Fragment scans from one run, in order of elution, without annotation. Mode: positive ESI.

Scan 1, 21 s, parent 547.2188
• 172.0759 <2>
• 187.0882 <2>
• 215.0813 <2>
• 229.0969 <4>
• 253.0988 <2>
• 256.0995 <4>
• 257.0916 <8>
• 295.1035 <3>
• 299.1023 <26>
• 300.1059 <20>
• 314.1003 <4>
• 340.1284 <3>
• 341.1161 <9>
• 401.1652 <3>
• 429.1887 <2>
• 452.1862 <3>
• 457.1838 <2>
• 467.2024 <3>
• 467.2194 <2>
• 484.1946 <2>
• 494.1699 <5>
• 511.1966 <14>
• 512.1873 <8>
• 528.5200 <2>
• 529.2081 <38>
• 530.2031 <100>
• 545.4890 <2>
• 547.2195 <98>

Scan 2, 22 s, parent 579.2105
• 135.0017 <5>
• 229.1000 <5>
• 230.1070 <3>
• 244.9561 <3>
• 257.0880 <7>
• 296.1159 <3>
• 299.0132 <12>
• 333.0054 <3>
• 338.1191 <5>
• 341.1154 <17>
• 342.1154 <18>
• 343.1438 <3>
• 359.1264 <6>
• 412.1508 <5>
• 414.9510 <3>
• 428.1608 <13>
• 433.2277 <3>
• 443.1703 <16>
• 447.1788 <4>
• 458.9968 <3>
• 461.1796 <41>
• 496.9305 <7>
• 517.2083 <4>
• 518.9861 <3>
• 519.1188 <3>
• 543.1903 <9>
• 561.1985 <17>
• 579.2144 <100>

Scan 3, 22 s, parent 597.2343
• 104.9940 <6>
• 186.9955 <39>
• 268.1561 <1>
• 268.9983 <100>
• 351.0024 <9>
• 433.0035 <66>
• 496.1985 <1>
• 515.0061 <47>
• 580.2234 <1>
• 597.2313 <12>

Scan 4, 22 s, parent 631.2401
• 186.9929 <7>
• 205.0919 <4>
• 220.9402 <6>
• 221.0708 <6>
• 244.9536 <26>
• 255.1112 <6>
• 268.9974 <23>
• 284.9753 <6>
• 299.1391 <56>
• 301.1168 <8>
• 302.9396 <4>
• 313.1189 <4>
• 315.0988 <10>
• 384.9135 <13>
• 399.1635 <5>
• 408.9560 <10>
• 453.1934 <4>
• 466.9214 <31>
• 466.9494 <7>
• 490.9604 <23>
• 512.2083 <16>
• 513.2109 <27>
• 531.2037 <8>
• 548.9407 <9>
• 595.2324 <5>
• 613.2174 <7>
• 613.2427 <15>
• 631.2357 <100>

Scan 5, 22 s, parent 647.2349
• 205.0981 <11>
• 220.9408 <9>
• 260.9269 <21>
• 284.9715 <11>
• 287.0171 <7>
• 299.1392 <7>
• 300.9448 <9>
• 302.9435 <18>
• 315.1296 <8>
• 318.9185 <9>
• 400.8905 <7>
• 401.0125 <7>
• 424.1556 <11>
• 424.9403 <7>
• 442.1645 <7>
• 464.9430 <8>
• 466.9199 <8>
• 466.9555 <15>
• 482.8927 <22>
• 482.9200 <10>
• 506.9305 <9>
• 529.2032 <10>
• 548.9517 <22>
• 564.9166 <11>
• 586.9906 <13>
• 587.2090 <7>
• 629.2258 <49>
• 647.2362 <100>

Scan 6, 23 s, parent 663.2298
• 136.9404 <37>
• 138.9384 <32>
• 218.9434 <31>
• 220.9412 <30>
• 236.9165 <19>
• 260.9295 <15>
• 300.9463 <57>
• 302.9432 <47>
• 316.9203 <36>
• 318.9192 <72>
• 400.9174 <20>
• 401.0377 <14>
• 445.1835 <34>
• 464.9510 <27>
• 466.9517 <25>
• 480.9293 <19>
• 482.9208 <63>
• 498.8663 <16>
• 498.8912 <21>
• 503.1950 <21>
• 545.2036 <30>
• 562.9268 <38>
• 563.2139 <20>
• 564.9256 <100>
• 580.8992 <18>
• 580.9231 <16>
• 603.0339 <14>
• 663.2239 <56>

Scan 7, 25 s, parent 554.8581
• 96.9292 <1>
• 112.8961 <38>
• 112.9164 <2>
• 136.9404 <50>
• 176.8762 <81>
• 178.8735 <48>
• 194.9045 <7>
• 210.8761 <2>
• 218.9415 <14>
• 234.9168 <4>
• 236.9133 <2>
• 260.9312 <22>
• 276.9025 <30>
• 292.8765 <100>
• 316.9160 <13>
• 316.9318 <7>
• 356.8535 <9>
• 356.9772 <6>
• 358.8486 <40>
• 372.9874 <5>
• 374.8783 <8>
• 456.8405 <25>
• 456.8789 <55>
• 456.9079 <3>
• 472.8443 <12>
• 472.8529 <8>
• 472.8759 <4>
• 554.8610 <58>

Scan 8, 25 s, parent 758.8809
• 136.9406 <17>
• 218.9422 <24>
• 234.9169 <11>
• 284.8040 <3>
• 284.9794 <3>
• 300.9462 <42>
• 316.9208 <56>
• 332.8935 <10>
• 382.9488 <10>
• 383.0012 <6>
• 398.9249 <24>
• 414.9052 <13>
• 464.9507 <13>
• 465.0087 <11>
• 480.9258 <47>
• 480.9897 <3>
• 496.8983 <25>
• 496.9357 <3>
• 512.8828 <6>
• 562.9337 <31>
• 578.9053 <52>
• 594.8625 <4>
• 594.8845 <8>
• 594.9141 <4>
• 660.7499 <5>
• 660.9055 <23>
• 660.9835 <8>
• 758.8848 <100>

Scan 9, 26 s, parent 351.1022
• 136.9449 <5>
• 176.8787 <2>
• 197.0851 <7>
• 252.9157 <31>
• 253.1150 <4>
• 269.0017 <4>
• 269.0307 <6>
• 351.1030 <100>

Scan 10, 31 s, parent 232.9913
• 154.9408 <5>
• 154.9768 <2>
• 232.9923 <100>

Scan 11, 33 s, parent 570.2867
• 116.9684 <13>
• 134.9786 <2>
• 152.9890 <2>
• 195.0361 <100>
• 376.2605 <2>
• 570.2886 <63>

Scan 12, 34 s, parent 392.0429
• 293.1872 <3>
• 302.1816 <16>
• 332.0489 <11>
• 358.2414 <2>
• 376.2585 <100>
• 376.2956 <5>

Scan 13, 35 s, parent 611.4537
• 195.0336 <1>
• 203.1384 <1>
• 219.1744 <30>
• 236.1411 <1>
• 236.1966 <1>
• 302.1884 <1>
• 375.0557 <1>
• 376.2603 <54>
• 386.1776 <1>
• 398.2477 <1>
• 551.2425 <2>
• 555.0881 <1>
• 593.2419 <1>
• 609.5428 <1>
• 611.4498 <100>

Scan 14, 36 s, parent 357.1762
• 149.1315 <5>
• 182.0961 <15>
• 195.1374 <5>
• 199.1209 <7>
• 199.1396 <5>
• 201.0811 <6>
• 210.0886 <10>
• 211.0864 <9>
• 213.1425 <5>
• 227.1198 <34>
• 227.1352 <7>
• 239.0797 <6>
• 240.0870 <14>
• 243.1102 <17>
• 254.1087 <12>
• 255.1136 <100>
• 256.1173 <5>
• 256.9578 <5>
• 267.0175 <5>
• 269.1328 <12>
• 287.1375 <5>
• 296.9573 <14>
• 297.1223 <79>
• 297.1437 <4>
• 315.1346 <57>
• 321.2546 <6>
• 339.2746 <7>
• 357.1787 <44>

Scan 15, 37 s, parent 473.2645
• 59.0637 <29>
• 97.0806 <2>
• 116.9667 <2>
• 195.0361 <8>
• 237.0838 <1>
• 279.0929 <5>
• 455.2906 <2>
• 473.2654 <100>

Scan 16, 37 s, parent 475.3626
• 99.0928 <1>
• 100.1119 <8>
• 195.0374 <2>
• 275.1598 <1>
• 293.1957 <1>
• 302.1897 <3>
• 376.2602 <71>
• 414.2033 <3>
• 414.9602 <3>
• 415.2085 <27>
• 416.2066 <1>
• 434.1752 <1>
• 473.8607 <1>
• 475.3643 <100>

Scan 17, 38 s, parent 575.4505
• 142.1585 <16>
• 142.1739 <2>
• 195.0347 <1>
• 195.0492 <1>
• 200.0996 <2>
• 200.2001 <19>
• 324.0108 <4>
• 341.1219 <1>
• 370.0547 <5>
• 376.2620 <18>
• 377.2579 <2>
• 381.2480 <2>
• 381.3031 <2>
• 418.0525 <4>
• 446.0731 <7>
• 446.1039 <3>
• 474.1200 <5>
• 502.1385 <72>
• 512.1877 <1>
• 515.1354 <1>
• 530.1852 <15>
• 558.2006 <100>
• 575.4528 <52>

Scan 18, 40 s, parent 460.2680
• 91.0560 <1>
• 107.0867 <1>
• 119.0859 <42>
• 135.0791 <13>
• 147.0665 <1>
• 195.0358 <2>
• 281.1349 <8>
• 331.1280 <2>
• 387.1896 <4>
• 415.2151 <68>
• 419.2237 <2>
• 442.2532 <3>
• 460.2690 <100>

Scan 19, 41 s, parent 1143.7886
• 376.2600 <48>
• 392.0484 <1>
• 393.2858 <100>
• 751.5122 <25>
• 768.5397 <96>
• 1143.7911 <23>

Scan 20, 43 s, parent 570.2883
• 116.9686 <13>
• 134.9782 <2>
• 152.9893 <2>
• 195.0359 <100>
• 376.2595 <2>
• 570.2883 <75>

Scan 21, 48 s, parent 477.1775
• 163.0168 <2>
• 195.0364 <17>
• 214.9568 <4>
• 260.9837 <1>
• 270.9037 <5>
• 297.1274 <2>
• 312.9129 <6>
• 312.9291 <1>
• 337.0275 <55>
• 372.9471 <13>
• 375.9390 <5>
• 393.0837 <41>
• 393.1005 <8>
• 394.9535 <6>
• 395.1029 <3>
• 415.0041 <4>
• 416.9216 <6>
• 417.0534 <4>
• 417.1629 <11>
• 421.1174 <46>
• 449.1526 <3>
• 458.9635 <3>
• 475.6689 <2>
• 477.1817 <100>

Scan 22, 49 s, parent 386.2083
• 55.0589 <1>
• 83.0507 <8>
• 175.0140 <8>
• 227.0473 <4>
• 257.0574 <9>
• 312.1250 <3>
• 313.1180 <100>
• 369.1824 <81>
• 386.2084 <11>

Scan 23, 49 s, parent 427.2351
• 59.0637 <35>
• 59.0851 <3>
• 232.9891 <15>
• 233.0004 <3>
• 427.2385 <100>

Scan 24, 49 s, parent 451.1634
• 117.0109 <1>
• 147.0282 <1>
• 165.0314 <4>
• 175.0155 <5>
• 175.0276 <1>
• 275.0638 <3>
• 275.0749 <2>
• 283.1173 <1>
• 321.0270 <5>
• 331.1327 <23>
• 331.1561 <2>
• 347.0734 <1>
• 369.1698 <1>
• 377.0863 <12>
• 377.1236 <1>
• 387.1889 <18>
• 387.2173 <1>
• 390.9685 <3>
• 395.1015 <21>
• 433.1507 <9>
• 433.8843 <2>
• 451.1661 <100>

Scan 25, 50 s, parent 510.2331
• 117.0087 <1>
• 147.0162 <2>
• 165.0323 <5>
• 175.0137 <9>
• 181.0270 <1>
• 195.0316 <2>
• 231.0785 <1>
• 241.0819 <3>
• 275.0698 <4>
• 301.9676 <2>
• 313.1201 <4>
• 321.0291 <9>
• 331.1316 <34>
• 338.0283 <6>
• 377.0953 <10>
• 387.1946 <15>
• 393.0860 <6>
• 393.1121 <2>
• 394.0894 <14>
• 394.1133 <2>
• 395.1010 <34>
• 433.1527 <33>
• 437.1565 <7>
• 450.1484 <15>
• 451.1639 <100>
• 493.2122 <96>
• 510.2383 <20>

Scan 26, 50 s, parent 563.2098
• 59.0638 <6>
• 116.9692 <15>
• 134.9777 <2>
• 193.0206 <2>
• 195.0361 <100>
• 369.0349 <4>
• 371.0555 <6>
• 395.0828 <5>
• 502.9317 <4>
• 503.1199 <3>
• 563.2112 <34>

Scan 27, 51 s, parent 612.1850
• 117.0103 <3>
• 117.0182 <2>
• 493.1164 <5>
• 509.1011 <5>
• 513.9543 <7>
• 533.9483 <2>
• 539.1010 <27>
• 595.1655 <100>

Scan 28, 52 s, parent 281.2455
• 71.0887 <11>
• 79.0566 <20>
• 81.0780 <12>
• 84.0809 <32>
• 91.0731 <8>
• 98.9794 <18>
• 109.1044 <23>
• 114.0322 <14>
• 127.0885 <20>
• 145.1032 <35>
• 149.0207 <5>
• 151.0231 <5>
• 151.0336 <5>
• 155.0541 <5>
• 180.0766 <36>
• 197.1066 <12>
• 198.1252 <28>
• 221.2280 <20>
• 239.1475 <14>
• 263.1989 <43>
• 263.2287 <21>
• 281.2491 <100>

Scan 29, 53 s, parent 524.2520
• 165.0311 <1>
• 275.0685 <2>
• 331.1323 <11>
• 339.0356 <2>
• 377.0889 <5>
• 387.1931 <7>
• 395.1012 <16>
• 433.1559 <8>
• 451.1645 <100>
• 507.2247 <6>
• 524.2532 <10>

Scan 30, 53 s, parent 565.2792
• 59.0645 <8>
• 116.9683 <5>
• 159.0143 <1>
• 195.0361 <34>
• 268.9481 <3>
• 295.0045 <2>
• 310.9977 <6>
• 329.0059 <16>
• 353.0395 <3>
• 371.0539 <100>
• 377.0838 <1>
• 449.1448 <1>
• 509.2175 <12>
• 565.2784 <67>

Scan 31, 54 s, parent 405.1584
• 55.0555 <2>
• 55.0688 <2>
• 116.9677 <8>
• 119.0250 <2>
• 129.0740 <1>
• 147.0872 <1>
• 152.9867 <2>
• 175.0149 <20>
• 187.0153 <2>
• 195.0352 <20>
• 227.0455 <3>
• 263.0331 <2>
• 283.0177 <3>
• 293.0327 <29>
• 349.0957 <100>
• 349.1198 <2>
• 387.0624 <3>
• 405.1628 <48>

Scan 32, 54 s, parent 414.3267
• 59.0618 <3>
• 85.0313 <6>
• 109.1059 <2>
• 145.0589 <5>
• 193.2024 <2>
• 293.9956 <6>
• 313.1215 <2>
• 361.2759 <14>
• 396.3450 <7>
• 414.3213 <100>

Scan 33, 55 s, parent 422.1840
• 119.0288 <1>
• 175.0165 <7>
• 195.0337 <4>
• 227.0480 <5>
• 293.0368 <26>
• 327.0580 <2>
• 347.9821 <2>
• 349.0987 <100>
• 405.1608 <87>
• 422.1893 <17>

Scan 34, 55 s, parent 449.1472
• 83.0515 <1>
• 83.0587 <1>
• 91.0562 <1>
• 116.9676 <4>
• 175.0130 <3>
• 195.0308 <2>
• 212.9513 <1>
• 227.0440 <2>
• 255.0047 <2>
• 260.9901 <7>
• 337.0243 <29>
• 337.0412 <8>
• 391.8631 <2>
• 393.0859 <100>
• 449.1463 <60>

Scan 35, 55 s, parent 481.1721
• 83.0526 <3>
• 113.0020 <1>
• 165.0310 <2>
• 175.0092 <1>
• 175.0224 <1>
• 181.0278 <2>
• 195.0414 <21>
• 227.0429 <1>
• 283.1020 <1>
• 313.1192 <11>
• 331.1396 <1>
• 369.0485 <7>
• 369.0703 <1>
• 369.1821 <4>
• 421.0959 <1>
• 425.1128 <54>
• 479.6648 <2>
• 481.1753 <100>

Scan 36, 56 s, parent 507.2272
• 116.9679 <4>
• 175.0142 <5>
• 195.0374 <17>
• 275.0687 <2>
• 331.1318 <8>
• 339.2527 <4>
• 377.0916 <8>
• 384.9630 <6>
• 387.1926 <8>
• 395.0999 <18>
• 433.1523 <13>
• 433.1782 <3>
• 451.1659 <100>
• 507.2201 <9>

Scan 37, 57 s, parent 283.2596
• 81.0711 <5>
• 93.0710 <5>
• 97.1059 <8>
• 114.9620 <57>
• 123.1225 <3>
• 127.0858 <3>
• 171.0184 <4>
• 181.0858 <100>
• 182.1915 <11>
• 223.0951 <46>
• 227.0904 <38>
• 247.1993 <4>
• 247.2448 <9>

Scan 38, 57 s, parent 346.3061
• 59.0650 <61>
• 70.0685 <2>
• 72.0842 <2>
• 99.0933 <6>
• 115.1255 <26>
• 124.9693 <10>
• 140.0048 <7>
• 154.0275 <7>
• 171.0166 <11>
• 171.0276 <11>
• 172.9894 <46>
• 181.9897 <23>
• 184.0393 <12>
• 194.0264 <12>
• 196.0395 <38>
• 198.0267 <8>
• 214.0540 <57>
• 238.0168 <18>
• 240.0493 <40>
• 242.0094 <9>
• 256.0255 <14>
• 258.0407 <41>
• 284.0194 <100>
• 284.0398 <15>
• 285.9985 <7>
• 302.0320 <99>

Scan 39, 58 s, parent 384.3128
• 81.0728 <1>
• 85.0303 <12>
• 121.1035 <1>
• 144.1248 <1>
• 149.0246 <2>
• 201.1265 <2>
• 325.2298 <3>
• 325.2450 <2>
• 331.2643 <12>
• 349.2594 <2>
• 349.2746 <2>
• 366.3120 <2>
• 367.2792 <9>
• 384.3106 <100>

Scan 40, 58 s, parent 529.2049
• 335.1307 <17>
• 409.1572 <4>
• 409.1886 <4>
• 469.1495 <3>
• 473.1442 <100>
• 529.2091 <27>

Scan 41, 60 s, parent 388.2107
• 105.0344 <2>
• 129.0529 <6>
• 157.0009 <2>
• 163.0733 <2>
• 175.0149 <25>
• 194.0467 <3>
• 194.0565 <2>
• 195.0379 <11>
• 196.0417 <3>
• 231.0752 <11>
• 259.0768 <6>
• 315.1360 <72>
• 328.0815 <9>
• 371.2002 <100>
• 371.2338 <7>

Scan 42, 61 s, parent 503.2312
• 134.9829 <3>
• 175.0128 <1>
• 195.0387 <25>
• 217.1003 <23>
• 353.1877 <4>
• 447.1649 <16>
• 503.2347 <100>

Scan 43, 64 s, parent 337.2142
• 59.0629 <48>
• 59.0710 <7>
• 116.9679 <7>
• 152.0468 <16>
• 154.9382 <4>
• 195.0307 <9>
• 279.0943 <5>
• 295.1369 <11>
• 337.2147 <100>

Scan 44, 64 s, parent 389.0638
• 114.9519 <1>
• 116.9686 <33>
• 134.9790 <4>
• 152.9890 <3>
• 195.0359 <100>
• 329.0099 <2>
• 371.0527 <16>
• 389.0660 <5>

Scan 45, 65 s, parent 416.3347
• 85.0313 <2>
• 85.0406 <3>
• 139.1165 <2>
• 175.0130 <5>
• 237.2468 <4>
• 304.1899 <1>
• 304.2059 <2>
• 314.9836 <4>
• 331.1611 <1>
• 356.0631 <4>
• 416.3349 <100>

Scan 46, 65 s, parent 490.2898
• 116.9648 <5>
• 195.0394 <15>
• 285.2419 <8>
• 431.2161 <100>
• 490.2824 <88>

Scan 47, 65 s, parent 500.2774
• 131.0875 <7>
• 184.0736 <3>
• 195.0327 <11>
• 359.2512 <39>
• 359.2696 <7>
• 482.2579 <40>
• 500.2739 <100>

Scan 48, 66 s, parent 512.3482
• 60.0869 <4>
• 86.0969 <2>
• 104.1094 <12>
• 124.9992 <4>
• 166.0639 <5>
• 184.0748 <54>
• 186.1061 <18>
• 217.1120 <8>
• 318.3020 <10>
• 363.2794 <18>
• 409.2854 <11>
• 468.3675 <100>

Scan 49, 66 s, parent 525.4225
• 59.0608 <44>
• 59.0673 <11>
• 195.0327 <100>
• 337.2029 <26>
• 489.3502 <63>

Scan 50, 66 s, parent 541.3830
• 481.1689 <23>
• 541.3843 <100>

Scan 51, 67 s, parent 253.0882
• 59.0642 <44>
• 88.9383 <3>
• 114.9529 <4>
• 116.9688 <78>
• 134.9795 <6>
• 152.9918 <3>
• 195.0358 <100>
• 253.0867 <6>

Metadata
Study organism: Homo sapiens/Rattus norvegicus
Sample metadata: method: QTOF positive mode
Dataset: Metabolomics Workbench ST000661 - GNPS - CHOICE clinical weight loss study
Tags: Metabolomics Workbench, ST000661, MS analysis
